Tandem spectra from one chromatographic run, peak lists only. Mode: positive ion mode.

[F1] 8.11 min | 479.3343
strong (>30%): 479.3357
medium (5-30%): 283.2638
weak (<5%): 89.0576 90.9772 95.0856 133.0875 284.2699

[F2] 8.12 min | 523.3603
strong (>30%): 523.3600
medium (5-30%): 283.2587

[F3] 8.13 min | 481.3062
strong (>30%): 481.3057
medium (5-30%): 283.2634
weak (<5%): 90.9758 284.2656 479.3336

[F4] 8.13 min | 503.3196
strong (>30%): 503.3187
weak (<5%): 283.2632 501.3731

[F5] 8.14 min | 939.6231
strong (>30%): 939.6218
weak (<5%): 226.9514 283.2604

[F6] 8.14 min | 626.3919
strong (>30%): 623.0318 626.3923
medium (5-30%): 624.0311
weak (<5%): 309.2791 478.9924 541.0129 559.0213 622.0377

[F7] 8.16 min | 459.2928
strong (>30%): 459.2924
medium (5-30%): 283.2641 457.3576

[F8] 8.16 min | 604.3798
strong (>30%): 604.3784
weak (<5%): 200.9530 216.9218 309.2781 310.2839

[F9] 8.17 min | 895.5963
strong (>30%): 895.5967
weak (<5%): 226.9513

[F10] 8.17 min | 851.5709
strong (>30%): 851.5703

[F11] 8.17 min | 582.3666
strong (>30%): 582.3660
weak (<5%): 309.2782

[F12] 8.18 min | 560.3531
strong (>30%): 560.3528
weak (<5%): 309.2780 310.2813

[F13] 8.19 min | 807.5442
strong (>30%): 807.5445

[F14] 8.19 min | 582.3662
strong (>30%): 582.3668
weak (<5%): 216.9219 246.8720 309.2785

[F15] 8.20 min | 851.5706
strong (>30%): 851.5733
weak (<5%): 158.9632 200.9529 216.9225 226.9515 307.2552 378.9160 446.9189 452.8470 538.3362 582.8721 659.2893 808.5015 818.5173 848.5252 849.5490

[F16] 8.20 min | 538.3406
strong (>30%): 538.3401
weak (<5%): 309.2785 310.2821

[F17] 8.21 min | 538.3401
strong (>30%): 538.3393
weak (<5%): 200.9513 309.2781 310.2837

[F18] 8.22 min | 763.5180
strong (>30%): 763.5172

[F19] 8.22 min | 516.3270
strong (>30%): 516.3259
weak (<5%): 309.2792 310.2805

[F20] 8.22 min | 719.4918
strong (>30%): 719.4915

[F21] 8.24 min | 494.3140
strong (>30%): 494.3132
weak (<5%): 309.2784 310.2813

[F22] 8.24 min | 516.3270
strong (>30%): 516.3268
weak (<5%): 90.9766 309.2795

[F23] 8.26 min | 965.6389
strong (>30%): 965.6381
weak (<5%): 310.2800

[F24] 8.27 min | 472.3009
strong (>30%): 472.3006
medium (5-30%): 309.2780
weak (<5%): 121.0974 200.9548

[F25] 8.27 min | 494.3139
strong (>30%): 494.3130
weak (<5%): 90.9791 158.9650

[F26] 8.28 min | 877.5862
strong (>30%): 877.5857

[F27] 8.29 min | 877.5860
strong (>30%): 877.5856

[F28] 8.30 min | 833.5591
strong (>30%): 833.5602

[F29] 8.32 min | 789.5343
strong (>30%): 789.5335

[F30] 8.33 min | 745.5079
strong (>30%): 745.5076

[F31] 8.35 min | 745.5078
strong (>30%): 745.5081

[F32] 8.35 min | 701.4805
strong (>30%): 701.4816

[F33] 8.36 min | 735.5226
strong (>30%): 735.5244
medium (5-30%): 309.2778
weak (<5%): 90.9759 158.9650 200.9556 216.9237 226.9513 394.8830 732.4911 732.9496 733.4537

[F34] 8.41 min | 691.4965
strong (>30%): 691.4970
medium (5-30%): 158.9625 216.9229 226.9500
weak (<5%): 307.2666 352.8981 688.4070 689.4785

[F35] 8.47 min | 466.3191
strong (>30%): 466.3192

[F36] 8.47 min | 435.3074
strong (>30%): 435.3087
medium (5-30%): 184.8875 226.9488

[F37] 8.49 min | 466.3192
strong (>30%): 466.3192 466.8188

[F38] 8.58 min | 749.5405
strong (>30%): 749.5388
medium (5-30%): 158.9630 200.9528 216.9231 226.9514 352.8948 437.1919 746.5170 747.5226
weak (<5%): 462.8718

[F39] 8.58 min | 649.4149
strong (>30%): 649.4128
medium (5-30%): 615.4279
weak (<5%): 174.9514 200.9524 311.3000 646.4227 646.4679 647.4621

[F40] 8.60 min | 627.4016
strong (>30%): 627.4003
medium (5-30%): 158.9639 624.0329
weak (<5%): 64.9774 90.9759 128.9536 216.9245 218.9198 226.9517 311.2999 362.9297 542.0060 625.0411

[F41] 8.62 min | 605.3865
strong (>30%): 605.3876
medium (5-30%): 200.9522
weak (<5%): 158.9636 226.9514 311.2929 603.3969

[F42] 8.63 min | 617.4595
strong (>30%): 540.0034 617.4597
medium (5-30%): 393.9737 455.9867 475.9951 477.9880 558.0201 583.3730 583.8749 584.3794
weak (<5%): 125.9914 158.9613 247.9346 269.9352 289.9396 331.9556 351.9648 353.9526 395.9711 413.9744 415.9708 541.0237

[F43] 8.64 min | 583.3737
strong (>30%): 583.3735
weak (<5%): 184.8882 250.8780 311.2930

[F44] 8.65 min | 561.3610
strong (>30%): 561.3604
weak (<5%): 90.9776 128.9550 158.9657 218.9185 311.2943 312.2932 559.1349 559.4102 559.5143

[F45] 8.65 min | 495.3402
strong (>30%): 495.3399
weak (<5%): 90.9779 158.9641 184.8893 226.9510 493.3007

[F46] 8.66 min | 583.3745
strong (>30%): 583.3710
medium (5-30%): 184.8918
weak (<5%): 90.9805 242.8489

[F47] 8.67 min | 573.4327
strong (>30%): 539.3471 573.4344
medium (5-30%): 539.8488
weak (<5%): 128.9530 174.9495 242.8500 311.2952 372.1619 540.3635

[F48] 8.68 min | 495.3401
strong (>30%): 495.3405
weak (<5%): 80.9482 158.9626 184.8880 242.8443 311.2917

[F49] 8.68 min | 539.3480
strong (>30%): 539.3476
medium (5-30%): 200.9518
weak (<5%): 64.9775 90.9773 216.9223 284.2947 311.2967 312.2967

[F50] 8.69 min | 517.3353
strong (>30%): 517.3341
weak (<5%): 184.8882 311.2934

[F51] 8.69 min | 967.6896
strong (>30%): 967.6865
weak (<5%): 158.9635 226.9514 352.9027 420.8970 488.8889 965.6149

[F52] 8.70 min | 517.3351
strong (>30%): 517.3342
weak (<5%): 128.9548 184.8922 311.2964 515.3214

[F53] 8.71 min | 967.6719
strong (>30%): 967.6611
weak (<5%): 158.9649 226.9512 311.2936 488.8851 965.6524

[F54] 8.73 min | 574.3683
strong (>30%): 574.3694
weak (<5%): 184.8873 200.9519 337.3144

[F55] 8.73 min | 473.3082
strong (>30%): 473.3073
medium (5-30%): 64.9775 184.8900 200.9502

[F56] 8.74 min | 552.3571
strong (>30%): 552.3557
weak (<5%): 158.9634 337.3120 549.4236 550.6287

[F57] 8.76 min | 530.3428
strong (>30%): 530.3413
weak (<5%): 158.9639 200.9524 337.3153 338.3186

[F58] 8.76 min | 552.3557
strong (>30%): 552.3561
medium (5-30%): 184.8880 550.6276
weak (<5%): 158.9633 216.9215 226.9460 302.8015

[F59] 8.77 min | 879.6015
strong (>30%): 879.6020
weak (<5%): 200.9501 226.9501 336.9273 472.9049 876.5320 877.5908

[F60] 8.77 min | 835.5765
strong (>30%): 835.5754
weak (<5%): 226.9520 833.5608

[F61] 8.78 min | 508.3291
strong (>30%): 508.3288
weak (<5%): 90.9772 283.2634

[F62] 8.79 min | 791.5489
strong (>30%): 791.5487
weak (<5%): 789.5327

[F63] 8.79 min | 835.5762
strong (>30%): 835.5746
weak (<5%): 90.9758 158.9644 200.9528 226.9503 294.9426 362.9276 430.9146 566.8800 738.1068 813.1674 832.5145 833.5647

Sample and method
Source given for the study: Marine Sediment
Mass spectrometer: impact
Run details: extract: 50% methanol; material: marine reef sediment; method: C18 RP-UHPLC, positive mode, Bruker maXis Impact
Dataset: SEED Sediment Samples Dec 2018
